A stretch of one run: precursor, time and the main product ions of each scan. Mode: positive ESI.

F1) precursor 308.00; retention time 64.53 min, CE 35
{"mzs": [273.17, 280.86, 284.88, 289.02, 289.80, 305.33], "intensities": [9, 95, 64, 59, 100, 16]}

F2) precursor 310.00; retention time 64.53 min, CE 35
{"mzs": [147.89, 281.71, 291.81], "intensities": [35, 63, 100]}

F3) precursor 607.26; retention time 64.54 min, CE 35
{"mzs": [606.93], "intensities": [100]}

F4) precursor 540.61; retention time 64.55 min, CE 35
{"mzs": [326.78, 522.67, 534.68, 536.86, 540.93], "intensities": [5, 11, 100, 3, 3]}

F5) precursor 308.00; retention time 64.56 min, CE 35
{"mzs": [261.33, 266.72, 289.76], "intensities": [37, 54, 100]}

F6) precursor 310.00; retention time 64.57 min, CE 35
{"mzs": [234.84, 246.06, 251.97, 289.25, 291.68], "intensities": [29, 11, 42, 35, 100]}

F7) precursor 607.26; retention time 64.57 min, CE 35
{"mzs": [606.90], "intensities": [100]}

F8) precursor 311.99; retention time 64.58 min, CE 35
{"mzs": [265.92, 269.25, 302.80], "intensities": [28, 20, 100]}

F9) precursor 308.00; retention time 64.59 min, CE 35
{"mzs": [249.07, 272.34, 290.02], "intensities": [8, 11, 100]}

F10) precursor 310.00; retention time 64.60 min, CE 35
{"mzs": [169.92, 202.96, 251.02, 267.74, 282.15, 289.22, 291.23, 291.94, 293.02, 293.95], "intensities": [15, 13, 19, 49, 20, 27, 12, 100, 11, 17]}

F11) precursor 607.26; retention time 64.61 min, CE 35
{"mzs": [606.94], "intensities": [100]}

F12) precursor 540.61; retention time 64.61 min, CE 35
{"mzs": [326.79, 522.73, 534.59, 540.94], "intensities": [4, 10, 100, 2]}

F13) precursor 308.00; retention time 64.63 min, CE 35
{"mzs": [239.87, 263.79, 266.72, 270.84, 279.77, 280.69, 289.77], "intensities": [9, 11, 14, 40, 44, 36, 100]}

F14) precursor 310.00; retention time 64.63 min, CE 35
{"mzs": [263.91, 283.80, 292.81, 301.93], "intensities": [41, 6, 100, 36]}

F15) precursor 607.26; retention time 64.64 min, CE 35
{"mzs": [606.90], "intensities": [100]}

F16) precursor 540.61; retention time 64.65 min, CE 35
{"mzs": [326.76, 522.80, 534.70, 540.89], "intensities": [4, 10, 100, 3]}

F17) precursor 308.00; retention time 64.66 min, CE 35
{"mzs": [144.92, 186.81, 265.86, 272.73, 280.95, 289.71], "intensities": [9, 8, 100, 15, 36, 15]}

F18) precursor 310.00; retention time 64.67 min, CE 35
{"mzs": [203.85, 249.74, 251.84, 265.99, 281.78, 282.80, 292.78, 300.05], "intensities": [13, 17, 46, 10, 47, 17, 100, 36]}

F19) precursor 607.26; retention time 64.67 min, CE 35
{"mzs": [606.92], "intensities": [100]}

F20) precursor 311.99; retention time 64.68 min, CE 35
{"mzs": [197.81, 251.96, 266.06, 290.94, 291.86, 293.88, 294.90, 302.72, 303.80], "intensities": [6, 13, 8, 44, 5, 100, 37, 7, 18]}

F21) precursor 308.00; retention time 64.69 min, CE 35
{"mzs": [167.86, 271.70, 279.86, 298.93], "intensities": [13, 19, 36, 100]}

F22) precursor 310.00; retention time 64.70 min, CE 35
{"mzs": [201.85, 207.92, 243.79, 248.84, 263.77, 267.78, 283.79, 289.06, 291.84, 293.08], "intensities": [13, 87, 33, 21, 11, 36, 50, 62, 100, 16]}

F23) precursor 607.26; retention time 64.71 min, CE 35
{"mzs": [606.92], "intensities": [100]}

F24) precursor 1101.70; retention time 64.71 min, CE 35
{"mzs": [485.97, 646.99, 647.95, 665.05, 665.99, 892.24, 893.13, 1043.34, 1044.03, 1084.07], "intensities": [10, 17, 19, 97, 100, 25, 23, 11, 80, 67]}

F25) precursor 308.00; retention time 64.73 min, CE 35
{"mzs": [266.03, 266.75, 277.87, 279.72], "intensities": [60, 100, 21, 98]}

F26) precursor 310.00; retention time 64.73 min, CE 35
{"mzs": [195.88, 283.79, 286.86, 288.91, 291.27, 292.06, 292.75], "intensities": [22, 16, 6, 93, 100, 35, 34]}

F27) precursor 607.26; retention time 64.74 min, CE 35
{"mzs": [606.93], "intensities": [100]}

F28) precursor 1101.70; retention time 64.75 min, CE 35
{"mzs": [484.81, 485.93, 646.90, 648.03, 664.88, 665.92, 891.95, 892.97, 1044.08, 1084.17], "intensities": [7, 10, 13, 18, 74, 100, 13, 29, 76, 49]}

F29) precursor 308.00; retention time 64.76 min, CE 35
{"mzs": [137.84, 243.94, 266.78, 272.10, 281.73, 286.86], "intensities": [42, 20, 13, 23, 9, 100]}

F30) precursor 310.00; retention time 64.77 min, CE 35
{"mzs": [249.77, 267.32, 267.99, 268.70, 281.90, 288.84, 291.74, 300.82], "intensities": [39, 13, 48, 19, 44, 100, 94, 57]}

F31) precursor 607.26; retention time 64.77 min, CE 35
{"mzs": [606.91], "intensities": [100]}

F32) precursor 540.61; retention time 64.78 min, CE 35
{"mzs": [326.80, 522.70, 523.84, 534.55, 535.52, 540.97], "intensities": [4, 11, 2, 100, 6, 2]}

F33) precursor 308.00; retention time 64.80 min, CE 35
{"mzs": [123.84, 174.79, 194.85, 277.08, 279.95, 287.35, 289.79, 291.06], "intensities": [15, 39, 74, 28, 100, 30, 84, 20]}

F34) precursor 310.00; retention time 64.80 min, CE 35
{"mzs": [140.85, 211.86, 233.80, 273.05, 274.79, 291.27, 292.01, 292.85], "intensities": [30, 69, 22, 37, 67, 69, 100, 34]}

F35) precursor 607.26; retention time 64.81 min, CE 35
{"mzs": [606.91], "intensities": [100]}

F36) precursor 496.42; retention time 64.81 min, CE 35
{"mzs": [282.67, 283.69, 478.04, 478.72, 479.73, 496.79], "intensities": [20, 4, 20, 100, 26, 27]}

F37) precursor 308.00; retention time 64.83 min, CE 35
{"mzs": [219.04, 251.91, 272.24, 281.79, 289.91], "intensities": [17, 100, 73, 42, 79]}

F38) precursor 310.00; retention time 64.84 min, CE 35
{"mzs": [251.99, 273.99, 279.31, 288.02, 288.81, 309.61], "intensities": [1, 1, 1, 1, 1, 100]}

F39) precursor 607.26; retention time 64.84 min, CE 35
{"mzs": [606.90], "intensities": [100]}

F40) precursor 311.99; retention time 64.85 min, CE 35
{"mzs": [283.81, 291.04, 294.83, 302.88], "intensities": [25, 96, 100, 30]}

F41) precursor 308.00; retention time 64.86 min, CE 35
{"mzs": [249.73, 265.81, 272.23, 272.91, 275.84, 280.88, 281.83], "intensities": [13, 100, 5, 7, 24, 18, 15]}

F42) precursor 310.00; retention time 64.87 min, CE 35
{"mzs": [263.76, 268.71, 282.07, 289.34, 291.84, 300.80], "intensities": [30, 58, 33, 42, 100, 44]}

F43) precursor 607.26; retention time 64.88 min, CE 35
{"mzs": [606.91], "intensities": [100]}

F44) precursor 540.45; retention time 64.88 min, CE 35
{"mzs": [326.77, 522.73, 534.59, 540.74], "intensities": [5, 14, 100, 3]}

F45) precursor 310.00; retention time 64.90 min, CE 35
{"mzs": [291.33], "intensities": [100]}

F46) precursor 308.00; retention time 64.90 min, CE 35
{"mzs": [175.00, 287.83, 298.80], "intensities": [27, 62, 100]}

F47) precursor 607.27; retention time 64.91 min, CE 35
{"mzs": [606.89], "intensities": [100]}

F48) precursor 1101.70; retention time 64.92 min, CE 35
{"mzs": [485.89, 646.85, 647.90, 664.82, 665.89, 892.15, 893.03, 1043.41, 1044.07, 1084.15], "intensities": [12, 12, 17, 69, 100, 16, 20, 13, 62, 56]}

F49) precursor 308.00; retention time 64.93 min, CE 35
{"mzs": [226.85, 266.92, 278.10, 280.78, 290.91], "intensities": [53, 30, 18, 15, 100]}

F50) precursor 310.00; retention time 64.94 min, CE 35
{"mzs": [198.04, 220.75, 241.81, 251.96, 263.74, 265.75, 274.73, 281.73, 292.92], "intensities": [49, 35, 10, 82, 12, 18, 24, 100, 10]}

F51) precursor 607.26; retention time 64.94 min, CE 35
{"mzs": [606.91], "intensities": [100]}

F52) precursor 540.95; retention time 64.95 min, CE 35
{"mzs": [326.77, 522.76, 523.79, 534.74, 540.88], "intensities": [3, 5, 3, 100, 5]}

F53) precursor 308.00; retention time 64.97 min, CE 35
{"mzs": [136.92, 203.04, 266.29, 277.72, 279.69, 280.91, 284.32, 287.18, 290.87, 296.37], "intensities": [20, 24, 52, 100, 98, 38, 81, 95, 95, 47]}

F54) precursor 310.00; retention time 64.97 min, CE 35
{"mzs": [249.74, 265.95, 266.85, 268.99, 281.82, 291.07, 291.93, 300.02], "intensities": [20, 10, 16, 9, 49, 10, 35, 100]}

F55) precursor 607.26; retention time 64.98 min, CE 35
{"mzs": [606.94], "intensities": [100]}

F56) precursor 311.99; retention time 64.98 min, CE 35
{"mzs": [180.89, 194.80, 251.72, 253.73, 265.91, 290.81, 295.17], "intensities": [4, 13, 37, 25, 18, 100, 12]}

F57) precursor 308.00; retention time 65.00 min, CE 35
{"mzs": [265.74, 266.71, 279.84, 281.73, 289.91, 290.70, 295.99, 306.24], "intensities": [99, 100, 33, 4, 20, 17, 26, 27]}

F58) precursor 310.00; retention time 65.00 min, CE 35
{"mzs": [191.88, 245.90, 273.74, 282.15, 289.70, 291.68, 293.03, 299.14, 300.27, 307.05], "intensities": [25, 13, 17, 100, 5, 8, 11, 5, 10, 16]}

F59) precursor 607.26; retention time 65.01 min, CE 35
{"mzs": [606.92], "intensities": [100]}

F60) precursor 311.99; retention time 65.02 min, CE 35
{"mzs": [203.90, 252.76, 266.85, 270.20, 270.85, 275.78, 291.36, 294.75, 299.70], "intensities": [84, 42, 42, 26, 92, 97, 74, 95, 100]}

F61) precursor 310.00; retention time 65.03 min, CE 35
{"mzs": [133.86, 267.86, 274.75, 291.89, 292.80], "intensities": [9, 50, 41, 100, 46]}

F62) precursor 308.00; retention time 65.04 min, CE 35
{"mzs": [135.83, 270.10, 289.70, 290.73], "intensities": [16, 9, 100, 55]}

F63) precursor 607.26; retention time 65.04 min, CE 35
{"mzs": [606.90], "intensities": [100]}

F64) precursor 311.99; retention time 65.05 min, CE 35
{"mzs": [123.98, 269.21, 287.90, 290.78, 293.79, 303.00], "intensities": [7, 21, 10, 26, 100, 89]}

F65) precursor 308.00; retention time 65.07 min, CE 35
{"mzs": [234.74, 266.76, 279.72, 287.26, 289.76, 290.81, 298.31], "intensities": [19, 20, 35, 8, 100, 12, 48]}

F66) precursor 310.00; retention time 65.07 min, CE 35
{"mzs": [210.20, 268.74, 273.90, 288.86, 291.96, 292.83], "intensities": [21, 74, 11, 38, 65, 100]}

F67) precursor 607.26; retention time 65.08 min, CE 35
{"mzs": [606.90], "intensities": [100]}

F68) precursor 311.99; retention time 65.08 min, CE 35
{"mzs": [252.07, 270.71, 276.96, 285.86, 293.78], "intensities": [6, 14, 34, 5, 100]}

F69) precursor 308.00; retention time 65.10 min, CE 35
{"mzs": [211.80, 266.74, 279.74, 280.79, 284.78, 289.86, 290.75], "intensities": [30, 25, 100, 22, 11, 85, 10]}

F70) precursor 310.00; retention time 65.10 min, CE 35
{"mzs": [246.84, 251.77, 263.84, 272.95, 281.78, 291.81], "intensities": [35, 5, 8, 22, 32, 100]}

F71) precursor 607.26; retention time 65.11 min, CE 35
{"mzs": [606.90], "intensities": [100]}

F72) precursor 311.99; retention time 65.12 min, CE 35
{"mzs": [219.77, 251.80, 269.79, 293.71, 294.80], "intensities": [21, 3, 15, 100, 10]}

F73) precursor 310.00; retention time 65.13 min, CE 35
{"mzs": [223.91, 252.08, 267.79, 268.85, 283.12, 289.95, 291.84, 292.72, 304.92], "intensities": [15, 5, 39, 50, 10, 44, 100, 34, 26]}

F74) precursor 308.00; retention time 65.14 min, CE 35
{"mzs": [289.89, 290.88], "intensities": [100, 45]}

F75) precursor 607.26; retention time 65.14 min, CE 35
{"mzs": [606.94], "intensities": [100]}

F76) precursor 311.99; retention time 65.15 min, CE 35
{"mzs": [154.84, 222.04, 267.22, 282.89, 293.25, 293.86, 294.82], "intensities": [8, 4, 10, 5, 17, 100, 18]}

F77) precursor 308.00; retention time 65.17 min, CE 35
{"mzs": [265.71, 280.07, 281.78, 289.22, 290.03, 298.67], "intensities": [95, 15, 31, 41, 100, 27]}

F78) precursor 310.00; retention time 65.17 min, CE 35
{"mzs": [233.82, 251.83, 273.92, 291.87, 292.69, 299.78, 300.68], "intensities": [12, 7, 10, 100, 34, 27, 28]}

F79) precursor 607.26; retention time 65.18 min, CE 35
{"mzs": [606.90], "intensities": [100]}

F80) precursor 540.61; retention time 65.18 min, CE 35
{"mzs": [326.79, 522.73, 534.65, 536.22, 540.92], "intensities": [3, 6, 100, 3, 3]}

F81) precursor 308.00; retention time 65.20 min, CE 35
{"mzs": [245.98, 272.83, 280.76, 290.71, 306.12], "intensities": [25, 42, 48, 100, 57]}

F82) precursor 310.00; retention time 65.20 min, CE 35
{"mzs": [292.20, 300.95], "intensities": [24, 100]}

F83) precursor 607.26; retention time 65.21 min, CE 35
{"mzs": [606.90], "intensities": [100]}

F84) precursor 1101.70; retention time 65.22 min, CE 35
{"mzs": [485.83, 646.84, 647.91, 664.87, 665.91, 892.00, 892.95, 1043.35, 1044.05, 1084.12], "intensities": [8, 11, 17, 64, 100, 14, 20, 14, 53, 47]}

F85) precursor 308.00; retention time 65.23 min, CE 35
{"mzs": [272.23, 279.78, 280.72, 290.16, 290.97], "intensities": [36, 100, 8, 33, 12]}

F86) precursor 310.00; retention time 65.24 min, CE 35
{"mzs": [281.73, 287.20, 289.21, 291.72], "intensities": [100, 11, 29, 93]}

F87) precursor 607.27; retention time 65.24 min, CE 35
{"mzs": [606.91], "intensities": [100]}

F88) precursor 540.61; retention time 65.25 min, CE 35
{"mzs": [326.86, 522.28, 522.88, 534.56, 540.88], "intensities": [3, 2, 6, 100, 4]}

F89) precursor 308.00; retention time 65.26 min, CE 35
{"mzs": [247.75, 248.83, 267.13, 272.83, 279.75, 288.93, 289.81, 298.88], "intensities": [17, 6, 19, 25, 15, 14, 100, 20]}

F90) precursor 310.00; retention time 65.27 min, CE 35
{"mzs": [123.91, 163.88, 263.91, 267.82, 273.89, 281.76, 282.90, 291.79], "intensities": [21, 6, 13, 35, 10, 45, 11, 100]}

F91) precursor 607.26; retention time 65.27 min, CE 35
{"mzs": [606.90], "intensities": [100]}

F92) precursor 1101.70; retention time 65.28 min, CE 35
{"mzs": [646.87, 648.02, 664.87, 665.89, 860.12, 891.99, 893.10, 1044.05, 1084.14, 1102.02], "intensities": [12, 18, 61, 100, 8, 11, 24, 64, 54, 10]}

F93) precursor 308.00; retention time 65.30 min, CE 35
{"mzs": [272.26, 272.88, 289.71], "intensities": [13, 20, 100]}

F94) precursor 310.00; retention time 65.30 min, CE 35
{"mzs": [235.88, 256.88, 267.78, 286.81, 291.86, 292.77], "intensities": [46, 17, 48, 38, 100, 8]}

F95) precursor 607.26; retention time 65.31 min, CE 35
{"mzs": [606.88], "intensities": [100]}

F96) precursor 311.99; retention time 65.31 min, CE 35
{"mzs": [140.01, 168.83, 181.14, 270.70, 291.25, 293.73], "intensities": [15, 20, 13, 15, 62, 100]}

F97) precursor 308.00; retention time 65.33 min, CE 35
{"mzs": [232.06, 261.93, 280.84, 290.79], "intensities": [23, 48, 41, 100]}

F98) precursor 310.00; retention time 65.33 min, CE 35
{"mzs": [249.80, 291.75, 293.00], "intensities": [5, 100, 8]}

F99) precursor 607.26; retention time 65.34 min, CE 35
{"mzs": [606.93], "intensities": [100]}

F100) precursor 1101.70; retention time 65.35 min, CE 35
{"mzs": [484.88, 485.82, 646.97, 648.07, 665.05, 665.95, 892.16, 893.09, 1043.94, 1084.18], "intensities": [7, 8, 15, 19, 93, 100, 19, 23, 84, 59]}

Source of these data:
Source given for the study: Solanum lycopersicum
Instrument: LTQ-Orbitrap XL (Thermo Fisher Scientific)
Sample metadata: organism: Solanum lycopersicum; cultivar: Micro-Tom; dev stage: stage 1 fruit; tissue: fruit; ecotype: Micro-Tom
Project: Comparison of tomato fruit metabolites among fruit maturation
